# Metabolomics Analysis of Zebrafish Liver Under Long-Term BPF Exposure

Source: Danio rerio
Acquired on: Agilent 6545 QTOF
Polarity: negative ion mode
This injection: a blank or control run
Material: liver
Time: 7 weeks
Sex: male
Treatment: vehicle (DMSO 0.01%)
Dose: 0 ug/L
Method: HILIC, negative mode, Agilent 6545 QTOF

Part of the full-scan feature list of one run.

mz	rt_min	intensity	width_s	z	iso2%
91.0	4.54	2.0e3	21	-	-
299.0	4.55	9.2e2	21	-	-
125.0	4.57	1.2e4	22	-	-
128.0	4.57	4.1e3	6	-	-
302.0	4.57	1.4e3	6	-	-
151.0	4.57	6.6e2	7	-	-
196.1	4.57	5.1e2	4	-	-
127.0	4.57	4.1e2	20	-	-
189.0	4.59	1.6e3	6	-	-
146.0	4.59	1.2e3	7	-	-
150.0	4.59	5.6e2	9	-	-
306.1	4.59	3.5e2	5	-	-
138.0	4.60	1.1e3	7	-	-
203.0	4.60	8.6e2	6	-	-
148.0	4.60	5.0e2	5	-	-
144.0	4.60	4.7e2	4	-	-
179.1	4.62	1.3e3	7	-	-
336.0	4.62	4.4e2	7	-	-
162.1	4.63	8.9e2	7	-	-
322.0	4.63	3.4e2	5	-	-
105.9	4.70	3.0e2	16	-	-
97.0	4.72	5.9e2	20	-	-
143.1	4.73	4.0e2	28	-	-
80.9	4.75	2.5e3	7	-	-
78.9	4.75	2.1e3	7	-	-
252.9	4.75	1.3e3	7	-	-
171.0	4.75	1.2e3	21	-	-
254.9	4.75	1.2e3	7	-	-
157.1	4.78	4.2e2	90	-	-
414.9	4.82	4.4e2	17	-	-
293.1	4.83	4.7e2	38	-	-
87.0	4.83	3.6e2	67	-	-
157.1	4.83	3.0e2	24	-	-
173.0	4.85	6.1e3	53	-	-
211.0	4.85	6.6e2	6	-	-
154.9	4.87	1.2e3	22	-	-
81.0	4.87	2.8e2	11	-	-
174.9	4.88	5.7e2	27	-	-
297.2	4.88	3.1e2	12	-	-
165.0	4.90	3.4e2	10	-	-
171.0	4.92	1.3e3	12	-	-
116.1	4.92	6.9e2	6	-	-
101.1	4.92	3.2e2	11	-	-
89.0	4.92	2.9e2	9	-	-
171.1	4.95	1.6e3	5	-	-
115.1	4.95	4.6e2	18	-	-
114.1	4.98	4.6e2	6	-	-
208.9	5.00	7.1e3	12	1	-
97.0	5.00	1.7e3	9	-	-
286.9	5.00	1.0e3	12	-	-
346.9	5.00	4.9e2	9	-	-
131.0	5.00	4.1e2	8	-	-
210.9	5.02	3.1e3	10	-	-
99.0	5.02	7.7e2	8	-	-
123.9	5.02	6.0e2	17	-	-
125.9	5.02	4.7e2	15	-	-
288.9	5.02	4.4e2	11	-	-
348.9	5.02	3.5e2	12	-	-
179.1	5.08	3.7e2	5	-	-
138.0	5.10	9.7e2	9	-	-
212.0	5.10	4.2e2	4	-	-
167.0	5.10	2.8e2	5	-	-
81.0	5.12	4.8e2	13	-	-
191.0	5.12	2.8e2	12	-	-
135.0	5.15	9.3e2	10	-	-
297.2	5.15	3.1e2	18	-	-
325.2	5.17	3.8e2	25	-	-
115.1	5.18	4.6e2	100	-	-
560.9	5.18	3.9e2	77	-	-
474.8	5.18	3.4e2	16	-	-
194.9	5.20	1.9e3	205	-	-
343.1	5.20	4.5e2	20	-	-
165.0	5.20	3.1e2	8	-	-
140.1	5.22	4.5e2	95	-	-
101.1	5.22	2.9e2	24	-	-
169.1	5.25	4.7e2	39	-	-
229.1	5.25	4.6e2	82	-	-
414.9	5.25	3.8e2	9	-	-
97.0	5.26	6.2e2	14	-	-
293.2	5.26	5.2e2	57	-	-
305.0	5.28	3.4e2	4	-	-
179.1	5.30	5.5e2	15	-	-
81.0	5.33	2.9e2	7	-	-
195.9	5.33	2.9e2	14	-	-
354.0	5.35	8.2e2	7	-	-
180.1	5.36	7.9e2	9	-	-
174.0	5.38	9.7e2	34	-	-
165.0	5.38	6.0e2	11	-	-
232.9	5.40	1.6e3	36	-	-
310.9	5.41	7.9e2	30	-	-
97.0	5.41	6.0e2	10	-	-
184.1	5.43	5.8e2	117	-	-
311.2	5.43	4.7e2	59	-	-
252.1	5.43	4.0e2	7	-	-
280.1	5.45	4.9e2	5	-	-
335.0	5.48	7.5e2	8	-	-
239.0	5.48	7.4e2	9	-	-
136.0	5.48	5.9e2	5	-	-
105.9	5.48	3.1e2	15	-	-
135.0	5.50	1.4e4	8	1	-
309.0	5.50	1.3e3	8	-	-
317.0	5.50	5.4e2	9	-	-
292.9	5.51	5.8e2	43	-	-
387.0	5.51	3.9e2	8	-	-
102.1	5.51	2.9e2	5	-	-
154.0	5.61	6.3e2	6	-	-
215.1	5.65	6.2e2	48	-	-
283.3	5.66	5.9e2	17	-	-
99.0	5.66	5.5e2	9	-	-
383.1	5.66	5.3e2	6	-	-
165.0	5.66	4.8e2	13	-	-
203.1	5.68	3.5e4	8	1	1
403.0	5.68	8.8e2	9	-	-
171.0	5.68	4.5e2	5	-	-
385.0	5.68	3.3e2	8	-	-
377.0	5.70	4.2e2	9	-	-
143.1	5.73	3.8e2	68	-	-
210.9	5.76	3.8e2	23	-	-
87.0	5.76	3.6e2	12	-	-
245.0	5.80	1.4e3	8	-	-
220.0	5.80	4.8e2	15	-	-
101.0	5.83	3.8e2	62	-	-
169.1	5.83	3.5e2	13	-	-
89.0	5.85	2.9e3	18	-	-
165.0	5.85	4.8e2	13	-	-
105.9	5.88	3.4e2	27	-	-
361.0	5.89	8.8e2	24	-	-
143.0	5.89	7.0e2	27	-	-
283.3	5.89	6.6e2	347	-	-
195.1	5.91	1.9e3	10	-	-
161.0	5.91	1.4e3	27	-	-
113.0	5.91	1.1e3	11	-	-
96.0	5.91	9.8e2	98	-	-
359.1	5.91	9.3e2	10	-	-
349.2	5.91	4.1e2	14	-	-
179.1	5.93	4.6e3	22	1	-
89.0	5.93	3.9e3	8	-	-
215.0	5.93	1.4e3	25	-	-
71.0	5.93	1.2e3	13	-	-
217.0	5.93	5.0e2	21	-	-
173.0	5.93	3.5e2	47	-	-
201.0	5.93	3.1e2	16	-	-
87.0	5.93	3.0e2	12	-	-
101.0	5.94	9.2e2	26	-	-
317.0	5.94	3.4e2	5	-	-
154.9	6.01	1.6e3	60	-	-
310.1	6.01	6.5e2	5	-	-
187.1	6.01	2.9e2	20	-	-
118.1	6.03	4.1e3	7	-	-
292.0	6.03	1.5e3	7	-	-
175.0	6.03	8.4e2	26	-	-
173.0	6.04	1.0e4	61	-	-
88.0	6.06	2.5e3	7	-	-
130.1	6.06	2.0e3	7	-	-
165.0	6.06	8.4e2	13	-	-
304.1	6.08	5.5e2	5	-	-
124.0	6.09	3.5e4	3	-	-
87.0	6.09	3.0e2	9	-	-
298.0	6.11	6.3e3	20	-	-
401.9	6.14	3.3e2	11	-	-
249.0	6.18	6.2e3	12	-	-
80.0	6.18	2.2e3	13	-	-
499.1	6.18	7.5e2	10	-	-
318.1	6.18	6.2e2	9	-	-
124.0	6.19	8.8e4	12	1	3
251.0	6.19	4.9e2	11	-	-
624.1	6.21	4.5e2	8	-	-
749.1	6.21	4.4e2	7	-	-
874.1	6.21	3.4e2	5	-	-
157.1	6.29	3.3e2	23	-	-
271.0	6.31	7.6e2	10	-	-
300.0	6.31	7.5e2	20	-	-
299.0	6.31	7.5e2	20	-	-
808.1	6.33	3.3e2	5	-	-
376.0	6.34	1.1e3	11	-	-
157.1	6.34	4.0e2	53	-	-
232.9	6.39	1.5e3	31	1	-
208.9	6.39	5.5e2	51	-	-
97.0	6.41	6.1e2	119	-	-
310.9	6.41	5.3e2	27	-	-
293.0	6.41	4.6e2	48	-	-
154.1	6.43	1.4e3	23	-	-
145.1	6.46	8.0e3	8	1	-
319.0	6.46	2.2e3	8	-	-
313.1	6.48	4.5e2	5	-	-
167.0	6.48	3.2e2	5	-	-
195.1	6.49	1.0e3	23	-	-
174.0	6.49	9.4e2	31	-	-
131.0	6.56	1.6e3	8	-	-
305.0	6.56	4.8e2	7	-	-
205.0	6.56	3.6e2	5	-	-
173.0	6.59	9.4e3	31	-	-
121.0	6.59	2.8e2	9	-	-
293.1	6.62	4.1e2	49	-	-
173.0	6.64	3.4e2	25	-	-
341.1	6.66	8.6e2	22	-	-
91.0	6.67	1.5e3	7	-	-
87.0	6.67	3.1e2	13	-	-
154.9	6.69	1.7e3	30	-	-
209.0	6.69	3.6e2	15	-	-
104.0	6.71	8.1e2	9	-	-
278.0	6.71	4.0e2	5	-	-
89.0	6.72	3.4e2	16	-	-
346.1	6.74	1.6e3	8	-	-
191.0	6.74	9.2e2	17	-	-
129.0	6.74	3.6e2	13	-	-
91.0	6.77	1.7e3	7	-	-
85.0	6.77	2.8e2	16	-	-
179.1	6.79	7.1e2	21	-	-
111.0	6.79	6.8e2	5	-	-
161.0	6.81	2.0e3	23	-	-
173.0	6.81	4.2e2	16	-	-
267.0	6.81	3.7e2	9	-	-
79.0	6.81	3.6e2	5	-	-
306.1	6.82	5.6e3	9	1	-
488.2	6.86	1.8e3	7	-	-
146.0	6.87	1.8e4	8	1	-
102.1	6.87	8.1e2	7	-	-
115.1	6.87	3.9e2	23	-	-
320.0	6.89	1.6e3	8	-	-
662.1	6.89	1.6e3	8	1	-
540.1	6.89	5.1e2	7	-	-
128.0	6.89	4.9e2	6	-	-
214.0	6.91	4.5e2	6	-	-
91.0	6.94	1.6e3	9	-	-
174.0	6.96	1.1e3	7	-	-
143.1	6.97	3.3e2	41	-	-
232.9	6.99	1.4e3	16	-	-
175.0	6.99	7.7e2	17	-	-
310.9	6.99	4.6e2	14	-	-
560.9	6.99	2.8e2	19	-	-
132.0	7.06	2.0e3	12	-	-
91.0	7.06	1.5e3	6	-	-
179.1	7.09	7.2e2	7	-	-
293.1	7.11	4.8e2	25	-	-
103.0	7.14	7.2e2	24	-	-
117.0	7.15	6.6e2	12	-	-
104.0	7.17	4.8e3	206	-	-
157.1	7.17	3.0e2	21	-	-
171.0	7.19	1.6e4	7	1	2
327.0	7.19	4.2e3	7	1	-
345.0	7.19	1.6e3	8	-	-
422.9	7.19	1.2e3	8	-	-
404.9	7.19	6.2e2	6	-	-
343.0	7.20	1.7e3	5	-	-
213.0	7.20	1.1e3	6	-	-
79.0	7.20	7.1e2	7	-	-
85.0	7.22	3.3e2	20	-	-
191.0	7.22	3.2e2	17	-	-
147.0	7.24	1.3e3	13	-	-
188.1	7.24	3.3e2	7	-	-
101.0	7.25	9.6e2	9	-	-
145.0	7.27	5.0e3	8	-	-
193.0	7.32	3.9e2	14	-	-
174.0	7.35	5.6e2	26	-	-
310.9	7.35	3.6e2	16	-	-
606.1	7.37	4.5e2	7	-	-
208.9	7.37	4.3e2	16	-	-
272.9	7.37	3.0e2	7	-	-
503.2	7.40	1.3e3	17	1	-
341.1	7.40	7.0e2	15	-	-
121.0	7.42	3.1e2	12	-	-
426.0	7.44	7.5e2	10	-	-
91.0	7.45	1.7e3	19	-	-
347.0	7.45	1.6e3	8	-	-
173.0	7.47	3.9e2	18	-	-
293.2	7.49	3.9e2	14	-	-
272.9	7.55	3.2e2	6	-	-
333.1	7.59	5.1e2	7	-	-
124.0	7.60	4.9e2	9	-	-
202.0	7.60	4.8e2	9	-	-
87.0	7.60	2.9e2	17	-	-
133.0	7.62	3.0e4	12	1	5
115.0	7.62	1.6e3	12	-	-
81.0	7.62	3.0e2	7	-	-
115.1	7.64	4.1e2	208	-	-
89.0	7.64	3.6e2	9	-	-
153.0	7.65	2.2e3	8	-	-
91.0	7.65	1.4e3	7	-	-
237.0	7.65	7.3e2	12	-	-
79.0	7.65	5.5e2	21	-	-
207.0	7.67	8.5e2	9	-	-
71.0	7.67	3.4e2	8	-	-
252.9	7.72	4.3e2	11	-	-
259.0	7.72	4.3e2	10	-	-
85.0	7.80	3.9e2	14	-	-
91.0	7.82	1.6e3	5	-	-
163.0	7.82	4.6e2	45	-	-
237.1	7.83	2.9e2	6	-	-
665.2	7.87	7.5e2	16	-	-
565.0	7.87	4.5e2	7	-	-
143.1	7.88	2.9e2	13	-	-
169.0	7.92	1.1e3	9	-	-
91.0	7.97	1.6e3	9	-	-
85.0	8.00	3.3e2	8	-	-
506.0	8.02	5.0e2	20	-	-
91.0	8.07	1.5e3	4	-	-
293.2	8.10	4.2e2	32	-	-
259.0	8.12	4.9e2	6	-	-
97.0	8.13	2.7e3	15	-	-
91.0	8.13	1.4e3	13	-	-
173.0	8.15	3.2e2	4	-	-
143.1	8.17	3.1e2	8	-	-
89.0	8.23	4.6e2	26	-	-
84.0	8.33	6.1e3	529	-	-
167.0	8.40	3.7e2	11	-	-
85.0	8.40	3.3e2	31	-	-
91.0	8.45	1.4e3	10	-	-
138.9	8.50	4.7e2	10	-	-
117.0	8.53	4.7e3	9	-	-
161.0	8.53	1.8e3	10	-	-
73.0	8.53	1.6e3	10	-	-
91.0	8.58	1.5e3	9	-	-
182.9	8.58	4.5e2	12	-	-
339.9	8.61	3.1e2	7	-	-
101.0	8.65	6.3e3	31	-	-
123.0	8.65	8.9e2	15	-	-
167.0	8.65	4.4e2	18	-	-
145.0	8.68	1.4e3	33	-	-
143.1	8.70	3.3e2	7	-	-
228.9	8.75	3.0e2	8	-	-
294.9	8.81	2.8e2	5	-	-
188.9	8.90	3.3e2	24	-	-
166.1	8.91	3.0e2	19	-	-
97.0	8.93	3.8e2	26	-	-
194.9	9.03	7.4e2	59	-	-
97.0	9.13	3.6e2	12	-	-
97.0	9.28	3.6e2	8	-	-
157.1	9.38	3.1e2	9	-	-
339.9	9.38	3.0e2	28	-	-
293.2	9.48	3.4e2	9	-	-
97.0	9.51	3.6e2	8	-	-
97.0	9.66	4.3e2	22	-	-
87.0	9.72	3.2e2	6	-	-
339.9	9.79	3.6e2	16	-	-
232.9	9.99	7.9e2	166	-	-
97.0	9.99	3.8e2	6	-	-
154.9	10.31	8.9e2	192	-	-
339.9	10.35	3.0e2	10	-	-
97.0	10.37	4.9e2	43	-	-
339.9	10.52	2.9e2	8	-	-
97.0	10.84	4.3e2	33	-	-
143.1	10.85	3.3e2	11	-	-
173.0	10.87	4.3e3	202	-	-
174.0	10.94	4.9e2	156	-	-
339.9	11.00	3.0e2	35	-	-
97.0	11.30	3.5e2	6	-	-
115.1	11.35	2.9e2	12	-	-
97.0	11.55	4.7e2	28	-	-
194.9	11.80	2.8e2	8	-	-
115.1	11.90	3.2e2	11	-	-
156.9	11.93	2.9e2	7	-	-
250.0	12.01	2.9e2	23	-	-
115.1	12.16	3.3e2	8	-	-
97.0	12.20	4.3e2	90	-	-
194.9	12.29	2.9e2	19	-	-
174.0	12.33	3.0e2	9	-	-
339.9	12.54	2.8e2	12	-	-
143.1	12.56	3.4e2	9	-	-
115.1	12.58	3.0e2	14	-	-
105.9	12.92	5.5e2	316	-	-
293.2	13.31	4.6e2	237	-	-
97.0	13.52	3.2e2	17	-	-
97.0	13.82	1.4e3	64	-	-
96.0	13.87	3.5e2	17	-	-
191.0	13.90	1.2e3	77	-	-
156.9	14.09	5.9e2	196	-	-
175.0	14.12	3.5e3	206	-	-
96.0	14.27	3.5e2	17	-	-
97.0	14.72	3.0e2	8	-	-
96.0	14.77	3.4e2	49	-	-
293.2	15.93	6.0e2	14	-	-
97.0	15.98	3.4e2	14	-	-
96.0	15.99	5.4e2	40	-	-
173.0	16.01	4.4e3	9	-	-
337.9	16.01	2.2e3	5	-	-
91.0	16.01	1.8e3	446	-	-
105.9	16.01	5.4e2	35	-	-
249.0	16.03	4.3e4	5	-	-
119.0	16.08	4.1e4	5	-	-
491.0	16.11	3.1e2	28	-	-
85.0	16.21	3.0e2	9	-	-
265.0	16.28	3.2e2	18	-	-
183.0	16.34	3.3e2	43	-	-
325.0	16.34	3.2e2	15	-	-
246.0	16.36	3.3e2	30	-	-
281.0	16.36	3.2e2	11	-	-
196.0	16.39	3.4e2	35	-	-
415.0	16.44	3.0e2	6	-	-
85.0	16.51	3.4e2	21	-	-
281.0	16.59	2.8e2	5	-	-
103.0	16.68	3.6e2	40	-	-
491.0	16.69	3.1e2	15	-	-
196.0	16.76	3.6e2	6	-	-
119.0	16.83	1.5e4	11	-	-
246.0	16.91	3.1e2	18	-	-
491.0	17.03	3.1e2	6	-	-
119.0	17.18	1.3e4	7	-	-
85.0	17.18	3.0e2	8	-	-
196.0	17.26	3.5e2	24	-	-
